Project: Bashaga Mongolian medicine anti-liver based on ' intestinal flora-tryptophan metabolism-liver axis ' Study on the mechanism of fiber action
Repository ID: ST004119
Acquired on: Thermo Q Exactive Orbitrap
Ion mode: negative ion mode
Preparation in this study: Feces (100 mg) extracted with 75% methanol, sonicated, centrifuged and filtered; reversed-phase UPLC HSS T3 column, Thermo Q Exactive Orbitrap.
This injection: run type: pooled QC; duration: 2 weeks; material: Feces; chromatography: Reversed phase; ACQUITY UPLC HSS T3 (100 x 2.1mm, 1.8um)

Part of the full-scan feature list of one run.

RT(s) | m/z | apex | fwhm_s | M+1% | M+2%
603 | 209.9184 | 1.1e5 | 93 | - | -
603 | 411.8808 | 9.0e4 | 80 | - | -
603 | 494.1062 | 7.8e4 | 9 | - | -
603 | 119.9063 | 7.1e4 | 24 | - | -
603 | 235.8435 | 6.9e4 | 32 | - | -
603 | 215.0015 | 6.7e4 | 24 | - | -
603 | 413.8814 | 5.6e4 | 28 | - | -
603 | 162.9128 | 5.4e4 | 9 | - | -
603 | 358.8412 | 5.2e4 | 24 | - | -
603 | 227.9346 | 4.5e4 | 41 | - | -
603 | 639.2758 | 4.4e4 | 15 | - | -
603 | 226.8299 | 4.3e4 | 15 | - | -
605 | 705.5307 | 2.1e5 | 9 | - | -
605 | 447.3480 | 1.5e5 | 13 | - | -
605 | 106.0397 | 1.2e5 | 15 | - | -
605 | 365.2304 | 8.3e4 | 9 | - | -
605 | 115.9152 | 5.8e4 | 17 | - | -
605 | 428.8709 | 5.7e4 | 24 | - | -
605 | 343.8935 | 5.5e4 | 30 | - | -
605 | 260.9163 | 4.7e4 | 62 | - | -
607 | 456.1610 | 6.2e5 | 6 | - | -
607 | 446.1321 | 4.3e5 | 6 | - | -
607 | 512.1356 | 3.5e5 | 6 | - | -
607 | 327.2330 | 3.4e5 | 6 | - | -
607 | 316.7785 | 6.4e4 | 24 | - | -
607 | 285.8414 | 4.3e4 | 17 | - | -
607 | 304.9373 | 3.9e4 | 24 | - | -
607 | 345.8940 | 3.6e4 | 47 | - | -
607 | 208.8244 | 3.4e4 | 15 | - | -
607 | 367.9059 | 3.3e4 | 30 | - | -
609 | 217.8534 | 1.6e5 | 64 | - | -
609 | 212.9103 | 6.2e4 | 37 | - | -
609 | 323.8132 | 6.0e4 | 15 | - | -
609 | 257.8565 | 4.6e4 | 28 | - | -
612 | 433.3322 | 4.4e5 | 9 | 26 | -
612 | 372.1164 | 4.0e5 | 6 | - | -
612 | 491.2471 | 3.6e5 | 9 | 32 | -
612 | 352.2855 | 1.1e5 | 17 | - | -
612 | 115.9152 | 8.9e4 | 15 | - | -
612 | 218.8526 | 6.9e4 | 34 | - | -
612 | 157.9697 | 6.7e4 | 19 | - | -
612 | 225.1491 | 6.2e4 | 11 | - | -
612 | 338.7607 | 5.3e4 | 28 | - | -
612 | 677.5230 | 4.8e4 | 21 | - | -
612 | 330.8991 | 4.3e4 | 13 | - | -
612 | 202.8567 | 3.7e4 | 15 | - | -
612 | 200.8509 | 3.5e4 | 30 | - | -
614 | 132.9223 | 5.6e5 | 39 | - | -
614 | 438.1202 | 1.9e5 | 9 | - | -
614 | 461.3640 | 1.6e5 | 17 | - | -
614 | 284.8412 | 1.6e5 | 30 | - | -
614 | 117.9237 | 1.2e5 | 26 | - | -
614 | 295.9223 | 1.0e5 | 73 | - | -
614 | 471.3481 | 7.4e4 | 9 | - | -
614 | 230.9007 | 5.0e4 | 28 | - | -
614 | 138.0185 | 3.9e4 | 28 | - | -
614 | 165.9282 | 3.6e4 | 49 | - | -
614 | 306.8232 | 3.5e4 | 32 | - | -
614 | 525.3251 | 3.3e4 | 19 | - | -
616 | 285.2435 | 6.2e5 | 9 | - | -
616 | 113.9250 | 6.1e5 | 34 | - | -
616 | 429.1950 | 4.8e5 | 13 | - | -
616 | 293.2122 | 1.5e5 | 9 | - | -
616 | 136.8619 | 1.1e5 | 15 | - | -
616 | 342.8724 | 7.8e4 | 15 | - | -
616 | 363.9100 | 6.3e4 | 54 | - | -
618 | 256.8462 | 3.7e5 | 64 | - | -
618 | 495.2792 | 1.7e5 | 22 | 44 | -
618 | 699.3198 | 1.5e5 | 13 | 67 | -
618 | 471.2630 | 1.3e5 | 15 | - | -
618 | 221.0814 | 1.2e5 | 122 | - | -
618 | 148.9692 | 7.0e4 | 15 | - | -
618 | 223.8404 | 6.1e4 | 30 | - | -
620 | 101.9324 | 3.6e5 | 39 | - | -
620 | 137.0233 | 1.8e5 | 58 | - | -
620 | 448.1560 | 1.7e5 | 6 | - | -
620 | 147.9619 | 5.5e4 | 17 | - | -
622 | 401.1635 | 4.6e5 | 9 | - | -
622 | 589.4475 | 3.2e5 | 49 | 36 | -
622 | 424.1279 | 2.9e5 | 9 | - | -
622 | 389.3064 | 1.6e5 | 9 | - | -
622 | 525.2887 | 1.6e5 | 21 | 42 | -
622 | 461.3281 | 1.3e5 | 11 | - | -
622 | 555.2763 | 1.2e5 | 9 | - | -
622 | 116.9319 | 1.0e5 | 34 | - | -
622 | 611.4279 | 8.0e4 | 9 | - | -
622 | 171.9460 | 7.5e4 | 28 | - | -
622 | 346.9969 | 6.7e4 | 13 | - | -
622 | 157.9302 | 6.1e4 | 11 | - | -
624 | 339.1481 | 5.1e5 | 6 | - | -
624 | 507.3148 | 2.3e5 | 30 | 29 | -
624 | 470.2605 | 2.1e5 | 21 | - | -
624 | 118.8984 | 1.8e5 | 13 | - | -
624 | 199.8503 | 1.5e5 | 64 | - | -
624 | 321.0434 | 1.2e5 | 9 | - | -
624 | 435.3478 | 1.1e5 | 13 | - | -
624 | 537.2446 | 6.7e4 | 21 | - | -
624 | 213.0147 | 6.1e4 | 19 | - | -
624 | 238.9315 | 6.0e4 | 17 | - | -
624 | 431.1925 | 5.8e4 | 24 | - | -
624 | 603.4262 | 5.7e4 | 11 | - | -
624 | 227.9058 | 5.2e4 | 15 | - | -
627 | 310.2390 | 2.8e5 | 11 | - | -
627 | 160.9345 | 1.0e5 | 24 | - | -
629 | 180.9995 | 6.9e4 | 15 | - | -
629 | 214.8588 | 6.6e4 | 34 | - | -
631 | 316.9477 | 6.3e5 | 11 | - | -
631 | 194.9051 | 5.9e5 | 9 | - | -
631 | 658.3903 | 5.9e5 | 8 | 60 | -
631 | 455.3169 | 5.7e5 | 9 | - | -
631 | 160.0241 | 5.4e5 | 11 | - | -
631 | 440.0745 | 4.6e5 | 6 | - | -
631 | 442.0711 | 4.4e5 | 13 | - | -
631 | 121.0282 | 4.3e5 | 11 | - | -
631 | 566.3543 | 4.0e5 | 6 | - | -
631 | 452.9228 | 4.0e5 | 6 | - | -
631 | 417.3375 | 3.9e5 | 30 | - | -
631 | 497.2946 | 3.8e5 | 11 | 31 | -
631 | 181.0709 | 3.7e5 | 28 | - | -
631 | 180.9722 | 3.6e5 | 11 | - | -
631 | 231.9313 | 2.9e5 | 34 | - | -
631 | 187.9410 | 2.8e5 | 11 | - | -
631 | 414.1269 | 2.6e5 | 11 | - | -
631 | 408.1608 | 2.6e5 | 17 | - | -
631 | 424.1561 | 2.3e5 | 15 | 17 | -
631 | 116.9232 | 2.1e5 | 30 | - | -
631 | 517.2627 | 2.1e5 | 11 | - | -
631 | 396.8906 | 2.0e5 | 9 | - | -
631 | 466.1658 | 2.0e5 | 8 | - | -
631 | 115.9149 | 1.7e5 | 13 | - | -
631 | 600.5209 | 1.5e5 | 9 | - | -
631 | 378.1505 | 1.4e5 | 11 | - | -
631 | 412.1918 | 1.4e5 | 9 | - | -
631 | 237.0612 | 1.3e5 | 49 | - | -
631 | 328.0522 | 1.3e5 | 17 | - | -
631 | 116.8934 | 1.3e5 | 11 | - | -
631 | 421.9420 | 1.2e5 | 15 | - | -
631 | 427.1794 | 1.1e5 | 11 | - | -
631 | 448.1477 | 1.1e5 | 6 | - | -
631 | 264.9447 | 1.0e5 | 11 | - | -
631 | 427.1637 | 9.1e4 | 6 | - | -
631 | 306.9192 | 3.8e4 | 43 | - | -
631 | 534.1539 | 3.7e4 | 17 | - | -
633 | 400.1286 | 4.3e5 | 13 | 21 | -
633 | 195.9968 | 3.9e5 | 34 | - | -
633 | 279.2329 | 3.8e5 | 8 | - | -
633 | 384.9352 | 3.0e5 | 8 | - | -
633 | 353.9542 | 2.9e5 | 13 | - | -
633 | 329.0281 | 2.5e5 | 19 | - | -
633 | 285.9670 | 2.0e5 | 21 | - | -
633 | 209.0660 | 1.6e5 | 26 | - | -
633 | 328.9036 | 1.6e5 | 11 | - | -
633 | 609.4726 | 1.4e5 | 17 | - | -
633 | 382.1613 | 1.4e5 | 8 | - | -
633 | 493.3511 | 1.4e5 | 13 | - | -
633 | 617.5101 | 1.3e5 | 11 | - | -
633 | 178.8392 | 1.1e5 | 13 | - | -
633 | 453.1950 | 1.1e5 | 8 | - | -
633 | 115.8859 | 1.0e5 | 13 | - | -
633 | 489.9294 | 9.8e4 | 13 | - | -
633 | 263.9849 | 9.8e4 | 13 | - | -
633 | 273.0384 | 9.1e4 | 11 | - | -
633 | 396.1371 | 8.4e4 | 8 | - | -
633 | 331.0250 | 5.2e4 | 32 | - | -
633 | 331.9725 | 5.1e4 | 30 | - | -
633 | 579.9506 | 5.0e4 | 8 | - | -
633 | 154.0360 | 4.3e4 | 21 | - | -
633 | 555.1353 | 4.2e4 | 11 | - | -
633 | 163.0603 | 3.5e4 | 26 | - | -
635 | 467.3277 | 3.4e5 | 9 | 28 | -
635 | 301.0331 | 2.0e5 | 21 | - | -
635 | 146.9205 | 1.6e5 | 21 | - | -
635 | 356.0470 | 1.4e5 | 30 | - | -
635 | 543.3316 | 1.2e5 | 6 | - | -
635 | 303.0302 | 1.0e5 | 11 | - | -
635 | 265.0565 | 8.3e4 | 24 | - | -
635 | 519.3668 | 7.6e4 | 15 | - | -
635 | 416.1238 | 6.6e4 | 13 | - | -
635 | 462.1416 | 5.8e4 | 13 | - | -
637 | 505.3746 | 4.9e5 | 6 | - | -
637 | 781.3045 | 1.7e5 | 13 | - | -
637 | 184.9150 | 1.6e5 | 23 | - | -
637 | 473.3636 | 9.2e4 | 15 | - | -
637 | 274.8855 | 5.9e4 | 64 | - | -
637 | 552.3066 | 4.9e4 | 24 | - | -
639 | 399.1845 | 2.0e5 | 6 | - | -
639 | 267.9279 | 1.9e5 | 34 | - | -
639 | 333.9381 | 1.6e5 | 44 | - | -
639 | 547.0713 | 1.4e5 | 11 | 30 | -
639 | 463.3795 | 1.1e5 | 15 | - | -
639 | 180.8393 | 9.0e4 | 15 | - | -
639 | 174.8863 | 8.7e4 | 11 | - | -
639 | 551.3046 | 6.6e4 | 23 | - | -
639 | 152.8856 | 6.2e4 | 17 | - | -
639 | 134.8880 | 6.2e4 | 11 | - | -
639 | 102.9555 | 5.4e4 | 41 | - | -
639 | 225.1492 | 4.7e4 | 15 | - | -
639 | 483.1096 | 4.2e4 | 13 | - | -
642 | 412.2891 | 1.0e5 | 11 | - | -
642 | 491.2838 | 8.7e4 | 17 | - | -
642 | 375.1848 | 8.0e4 | 11 | - | -
642 | 587.4312 | 7.0e4 | 45 | - | -
642 | 207.9180 | 6.9e4 | 15 | - | -
642 | 415.3214 | 5.5e4 | 15 | - | -
642 | 129.0546 | 5.4e4 | 9 | - | -
642 | 357.8893 | 5.1e4 | 32 | - | -
642 | 342.8727 | 5.0e4 | 19 | - | -
642 | 563.4312 | 3.9e4 | 41 | - | -
644 | 461.3637 | 2.0e5 | 11 | - | -
644 | 257.8464 | 8.7e4 | 15 | - | -
644 | 236.9494 | 5.3e4 | 17 | - | -
644 | 444.8402 | 4.5e4 | 17 | - | -
644 | 335.9154 | 4.4e4 | 11 | - | -
644 | 134.8988 | 4.2e4 | 17 | - | -
646 | 566.3545 | 2.8e5 | 13 | - | -
646 | 115.9151 | 1.9e5 | 15 | - | -
646 | 209.9185 | 9.2e4 | 15 | - | -
646 | 321.0436 | 4.6e4 | 15 | - | -
646 | 341.8236 | 4.5e4 | 13 | - | -
646 | 239.1286 | 4.4e4 | 30 | - | -
648 | 367.1579 | 2.0e5 | 11 | - | -
648 | 613.4443 | 1.4e5 | 23 | 40 | -
648 | 479.2835 | 1.1e5 | 21 | - | -
648 | 401.9254 | 1.0e5 | 36 | - | -
648 | 408.7910 | 7.6e4 | 25 | - | -
648 | 306.8231 | 6.3e4 | 23 | - | -
648 | 469.9130 | 6.2e4 | 49 | - | -
648 | 676.4395 | 5.2e4 | 15 | - | -
648 | 619.4572 | 4.3e4 | 19 | - | -
650 | 313.2384 | 2.8e5 | 6 | - | -
650 | 367.2639 | 1.7e5 | 8 | - | -
650 | 238.8354 | 9.5e4 | 27 | - | -
650 | 359.8630 | 8.4e4 | 25 | - | -
650 | 435.9055 | 7.7e4 | 17 | - | -
650 | 130.0399 | 4.8e4 | 32 | - | -
652 | 463.3431 | 1.8e5 | 17 | 26 | -
652 | 380.3169 | 1.7e5 | 17 | - | -
652 | 352.9056 | 5.7e4 | 23 | - | -
652 | 304.9371 | 3.7e4 | 23 | - | -
654 | 284.8411 | 2.2e5 | 25 | 29 | -
654 | 244.8484 | 5.3e4 | 11 | - | -
654 | 191.1070 | 4.4e4 | 17 | - | -
654 | 397.8136 | 3.8e4 | 15 | - | -
654 | 554.8898 | 3.7e4 | 13 | - | -
654 | 297.8882 | 3.6e4 | 8 | - | -
654 | 354.8712 | 3.4e4 | 34 | - | -
656 | 222.8403 | 3.3e5 | 25 | - | -
656 | 324.2543 | 1.6e5 | 10 | - | -
656 | 314.8785 | 1.4e5 | 15 | - | -
656 | 323.8132 | 1.1e5 | 23 | - | -
656 | 418.9155 | 9.3e4 | 40 | - | -
656 | 202.8566 | 7.7e4 | 19 | - | -
656 | 212.9103 | 6.5e4 | 23 | - | -
656 | 338.7606 | 5.6e4 | 11 | - | -
656 | 340.8992 | 5.3e4 | 32 | - | -
656 | 324.8133 | 4.4e4 | 8 | - | -
656 | 211.9137 | 4.3e4 | 15 | - | -
656 | 220.8459 | 4.1e4 | 23 | - | -
656 | 195.1383 | 3.8e4 | 21 | - | -
661 | 368.3167 | 5.3e5 | 10 | - | -
661 | 480.2421 | 2.1e5 | 6 | - | -
661 | 517.2622 | 1.8e5 | 10 | 31 | -
661 | 483.2420 | 1.5e5 | 13 | - | -
661 | 197.9625 | 1.4e5 | 34 | - | -
661 | 269.2123 | 1.3e5 | 10 | - | -
661 | 185.9680 | 1.0e5 | 44 | - | -
661 | 302.9569 | 7.7e4 | 13 | - | -
661 | 280.9752 | 6.8e4 | 25 | - | -
661 | 159.9854 | 6.5e4 | 10 | - | -
661 | 323.9092 | 6.3e4 | 23 | - | -
661 | 429.8193 | 5.3e4 | 19 | - | -
663 | 150.8885 | 5.1e5 | 8 | - | -
663 | 464.1356 | 4.2e5 | 8 | - | -
663 | 490.1510 | 4.1e5 | 8 | 35 | -
663 | 194.9051 | 3.6e5 | 8 | - | -
663 | 118.8984 | 3.1e5 | 8 | - | -
663 | 119.9457 | 3.0e5 | 60 | - | -
663 | 117.9237 | 2.6e5 | 51 | - | -
663 | 148.9691 | 2.6e5 | 8 | - | -
663 | 525.2891 | 2.3e5 | 10 | - | -
663 | 691.3869 | 2.1e5 | 10 | 37 | -
663 | 116.9238 | 2.0e5 | 13 | - | -
663 | 279.0094 | 1.6e5 | 10 | - | -
663 | 120.8954 | 1.6e5 | 10 | - | -
663 | 147.9619 | 1.4e5 | 10 | - | -
663 | 152.8855 | 1.4e5 | 8 | - | -
663 | 253.1444 | 1.3e5 | 42 | - | -
663 | 363.9871 | 1.2e5 | 15 | - | -
663 | 403.1791 | 1.1e5 | 6 | - | -
663 | 406.0208 | 1.1e5 | 6 | - | -
663 | 346.9965 | 9.8e4 | 13 | - | -
663 | 157.9697 | 8.6e4 | 17 | - | -
663 | 222.0017 | 8.1e4 | 10 | - | -
663 | 174.0011 | 7.6e4 | 10 | - | -
663 | 452.9225 | 7.3e4 | 13 | - | -
663 | 251.0925 | 7.0e4 | 10 | - | -
663 | 602.2406 | 6.9e4 | 10 | - | -
663 | 207.1020 | 6.6e4 | 6 | - | -
663 | 611.4276 | 6.5e4 | 15 | - | -
663 | 293.1762 | 6.1e4 | 15 | - | -
663 | 100.9246 | 5.8e4 | 10 | - | -
663 | 102.9556 | 5.8e4 | 10 | - | -
663 | 369.2102 | 5.5e4 | 15 | - | -
663 | 144.9266 | 3.5e4 | 19 | - | -
665 | 399.1843 | 2.7e5 | 8 | - | -
665 | 121.9428 | 1.2e5 | 49 | - | -
665 | 384.2366 | 1.2e5 | 8 | - | -
665 | 195.8102 | 1.0e5 | 17 | - | -
665 | 145.9178 | 4.0e4 | 25 | - | -
667 | 197.8073 | 1.5e5 | 25 | - | -
667 | 202.8566 | 1.2e5 | 15 | - | -
667 | 223.8404 | 8.7e4 | 38 | - | -
667 | 355.3219 | 5.5e4 | 11 | - | -
669 | 428.3167 | 3.6e5 | 8 | 34 | -
669 | 499.3100 | 1.6e5 | 17 | - | -
669 | 310.8417 | 1.4e5 | 8 | - | -
669 | 314.8785 | 1.3e5 | 15 | - | -
669 | 541.8160 | 7.4e4 | 17 | - | -
669 | 199.8043 | 6.5e4 | 26 | - | -
669 | 451.3793 | 4.9e4 | 17 | - | -
669 | 393.8433 | 4.0e4 | 40 | - | -
669 | 144.9169 | 3.8e4 | 13 | - | -
671 | 118.9256 | 5.6e5 | 36 | - | -
671 | 133.9224 | 3.1e5 | 38 | - | -
671 | 146.9206 | 2.9e5 | 25 | - | -
671 | 115.9154 | 2.7e5 | 38 | - | -
671 | 295.2277 | 2.7e5 | 9 | - | -
671 | 350.9281 | 1.6e5 | 42 | - | -
671 | 370.9443 | 1.6e5 | 42 | - | -
671 | 516.1667 | 1.5e5 | 9 | - | -
671 | 301.0330 | 1.4e5 | 9 | - | -
671 | 265.9506 | 1.4e5 | 64 | - | -
671 | 329.0278 | 1.3e5 | 9 | - | -
671 | 216.9441 | 1.1e5 | 13 | - | -
671 | 401.9252 | 1.0e5 | 9 | - | -
671 | 435.9052 | 9.0e4 | 9 | - | -
671 | 376.8527 | 8.1e4 | 13 | - | -
671 | 348.9623 | 7.6e4 | 17 | - | -
673 | 394.3323 | 5.5e5 | 9 | 23 | -
673 | 525.3252 | 2.3e5 | 9 | 45 | -
673 | 328.0519 | 2.0e5 | 11 | - | -
673 | 523.0708 | 2.0e5 | 9 | - | -
673 | 457.3283 | 1.9e5 | 11 | - | -
673 | 160.9344 | 1.6e5 | 13 | - | -
673 | 481.3320 | 1.3e5 | 11 | - | -
673 | 479.2833 | 1.2e5 | 30 | - | -
673 | 621.4727 | 9.1e4 | 30 | - | -
673 | 387.9348 | 9.1e4 | 23 | - | -
673 | 116.9608 | 8.6e4 | 9 | - | -
675 | 397.3321 | 3.2e5 | 11 | - | -
675 | 198.8637 | 1.8e5 | 38 | - | -
675 | 459.8567 | 7.6e4 | 11 | - | -
675 | 399.8561 | 6.3e4 | 27 | - | -
678 | 521.2579 | 1.8e5 | 11 | - | -
678 | 202.9055 | 1.5e5 | 17 | - | -
678 | 155.8645 | 1.3e5 | 9 | - | -
678 | 232.8251 | 9.7e4 | 17 | - | -
678 | 204.9238 | 7.2e4 | 36 | - | -
680 | 455.3297 | 5.6e5 | 9 | - | -
680 | 465.3584 | 5.6e5 | 9 | - | -
680 | 132.8667 | 3.3e5 | 30 | - | -
680 | 249.9967 | 2.7e5 | 81 | - | -
680 | 150.8884 | 2.4e5 | 9 | - | -
680 | 153.8675 | 2.2e5 | 11 | - | -
680 | 134.8878 | 2.2e5 | 26 | - | -
680 | 178.8427 | 1.9e5 | 24 | - | -
680 | 497.2577 | 1.7e5 | 6 | - | -
680 | 134.8638 | 1.7e5 | 36 | - | -
680 | 575.4632 | 1.2e5 | 9 | - | -
680 | 134.9355 | 1.0e5 | 11 | - | -
680 | 219.8716 | 9.2e4 | 19 | - | -
680 | 169.8329 | 8.8e4 | 17 | - | -
680 | 122.0337 | 3.6e4 | 13 | - | -
680 | 220.8725 | 3.4e4 | 28 | - | -
682 | 309.1741 | 4.4e5 | 13 | - | -
682 | 138.8889 | 2.5e5 | 26 | - | -
682 | 525.2884 | 2.4e5 | 11 | - | -
682 | 539.0579 | 2.2e5 | 6 | - | -
682 | 194.9051 | 2.2e5 | 9 | - | -
682 | 509.2936 | 1.2e5 | 9 | - | -
682 | 495.2784 | 1.2e5 | 11 | - | -
682 | 204.9313 | 7.9e4 | 21 | - | -
682 | 167.8357 | 3.3e4 | 13 | - | -
684 | 142.9278 | 5.1e5 | 68 | - | -
684 | 400.1476 | 3.6e5 | 11 | - | -
684 | 137.0093 | 2.7e5 | 17 | - | -
684 | 497.2944 | 2.3e5 | 15 | - | -
684 | 356.0472 | 2.2e5 | 13 | - | -
684 | 281.2483 | 2.0e5 | 6 | - | -
684 | 118.9314 | 2.0e5 | 38 | - | -
684 | 176.8425 | 1.7e5 | 36 | - | -
684 | 397.1682 | 1.4e5 | 11 | - | -
684 | 485.2824 | 1.3e5 | 47 | - | -
684 | 130.9278 | 1.2e5 | 32 | - | -
684 | 507.4410 | 1.2e5 | 6 | - | -
684 | 557.3147 | 1.1e5 | 9 | - | -
684 | 463.2887 | 1.0e5 | 26 | - | -
684 | 180.8399 | 1.0e5 | 9 | - | -
684 | 216.9441 | 9.7e4 | 11 | - | -
684 | 571.4364 | 9.3e4 | 17 | - | -
